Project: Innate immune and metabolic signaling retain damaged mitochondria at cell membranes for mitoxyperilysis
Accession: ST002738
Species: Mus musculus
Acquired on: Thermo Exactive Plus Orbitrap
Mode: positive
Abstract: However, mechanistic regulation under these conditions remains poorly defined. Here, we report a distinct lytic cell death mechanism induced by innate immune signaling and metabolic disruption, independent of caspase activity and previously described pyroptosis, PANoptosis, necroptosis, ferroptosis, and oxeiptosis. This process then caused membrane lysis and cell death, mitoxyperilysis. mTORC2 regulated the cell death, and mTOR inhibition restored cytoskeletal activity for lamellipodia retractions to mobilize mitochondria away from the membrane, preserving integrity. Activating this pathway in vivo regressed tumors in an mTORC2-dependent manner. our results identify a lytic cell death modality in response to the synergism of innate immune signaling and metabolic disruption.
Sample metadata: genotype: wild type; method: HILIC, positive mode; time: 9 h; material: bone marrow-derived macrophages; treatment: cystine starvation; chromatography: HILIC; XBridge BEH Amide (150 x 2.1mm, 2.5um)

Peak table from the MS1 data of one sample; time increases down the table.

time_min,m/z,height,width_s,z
0.08,139.0738,1.8e6,12,-
0.08,159.1489,4.2e5,121,-
0.12,72.0681,2.8e6,9,-
0.12,149.0819,2.7e6,9,-
0.12,167.0924,2.5e6,9,-
0.12,76.0391,2.1e6,12,-
0.12,67.0291,1.9e6,12,-
0.12,119.0813,1.7e6,9,-
0.12,176.1052,1.1e6,12,-
0.12,86.0836,1.1e6,12,-
0.12,103.0864,1.1e6,9,-
0.12,135.0788,9.7e5,12,-
0.12,94.0524,8.3e5,12,-
0.12,74.0600,8.2e5,12,-
0.12,74.1129,7.4e5,12,-
0.12,99.0789,5.7e5,9,-
0.12,142.0972,3.8e5,14,-
0.12,140.0578,3.6e5,7,-
0.12,75.0551,2.7e5,12,-
0.16,74.0891,2.3e5,14,-
0.20,75.0933,1.2e6,194,-
0.20,183.1619,8.0e5,12,-
0.20,184.1805,5.5e5,81,-
0.20,239.1052,3.3e5,12,-
0.24,448.2891,2.3e5,28,-
0.28,74.1132,6.9e5,16,-
0.43,74.0794,5.4e5,21,-
0.47,84.0555,3.2e6,14,-
0.47,67.0291,3.1e6,14,-
0.47,176.1053,3.1e6,14,-
0.47,135.0789,2.0e6,14,1
0.47,94.0524,1.3e6,9,-
0.47,166.1084,3.7e5,18,-
0.47,134.0711,3.7e5,18,-
0.47,151.0976,2.7e5,23,-
0.47,165.1132,2.6e5,21,-
0.51,72.0682,2.4e6,16,-
0.51,125.0820,1.8e6,18,-
0.51,112.0629,6.5e5,12,-
0.66,185.1646,2.5e6,194,1
0.66,238.2271,1.1e6,111,-
0.74,153.0768,2.5e5,19,-
0.78,312.2886,9.1e5,35,-
0.78,124.1230,3.2e5,16,-
0.78,206.1032,2.2e5,32,-
0.82,165.1384,2.9e6,12,-
0.82,74.1131,6.1e5,14,-
0.86,146.1537,3.6e5,192,-
0.89,74.0798,3.0e5,7,-
0.93,125.0819,1.1e6,12,-
0.93,145.1414,3.2e5,79,-
0.97,225.2320,6.0e5,354,-
1.01,173.2010,8.5e5,296,-
1.01,212.2117,7.8e5,178,-
1.01,74.0795,5.6e5,33,-
1.05,124.0505,6.8e5,35,-
1.05,140.1180,3.7e5,74,-
1.05,74.0892,2.5e5,23,-
1.05,266.2582,2.2e5,86,-
1.32,74.0896,2.3e5,46,-
1.36,139.0739,3.3e6,60,-
1.36,124.0763,9.1e5,56,-
1.36,150.0853,4.7e5,16,-
1.36,111.0664,4.2e5,35,-
1.36,169.0843,2.3e5,19,-
1.43,154.0972,3.8e5,97,-
1.43,84.0443,3.1e5,37,-
1.43,245.1892,2.7e5,44,-
1.47,135.0789,3.3e6,12,-
1.47,107.0602,2.1e6,21,1
1.47,94.0524,1.8e6,18,1
1.47,98.0473,1.6e6,35,-
1.47,112.0630,9.7e5,18,-
1.47,166.1085,5.5e5,16,-
1.47,111.0790,3.5e5,18,-
1.51,124.0505,7.3e5,28,-
1.51,83.0495,4.9e5,37,-
1.51,69.0447,3.5e5,39,-
1.51,61.0479,2.7e5,35,-
1.59,74.0796,5.2e5,19,-
1.67,143.1258,2.1e5,146,-
1.74,72.0682,3.0e6,23,-
1.74,161.0820,2.4e6,28,1
1.74,125.0820,2.2e6,26,-
1.74,94.0524,2.1e6,9,-
1.74,202.1084,2.1e6,23,1
1.74,125.0837,2.0e6,35,-
1.74,112.0504,1.9e6,39,-
1.74,137.0946,1.8e6,65,-
1.74,68.0495,1.6e6,14,-
1.74,136.0868,1.4e6,58,-
1.74,112.0630,1.2e6,9,-
1.74,269.2466,1.2e6,81,-
1.74,120.0555,1.1e6,12,-
1.74,126.0660,1.0e6,12,-
1.74,100.0392,9.7e5,12,-
1.74,140.0578,7.1e5,9,-
1.74,243.1696,6.8e5,81,-
1.74,149.0946,6.4e5,58,-
1.74,166.1085,5.4e5,12,-
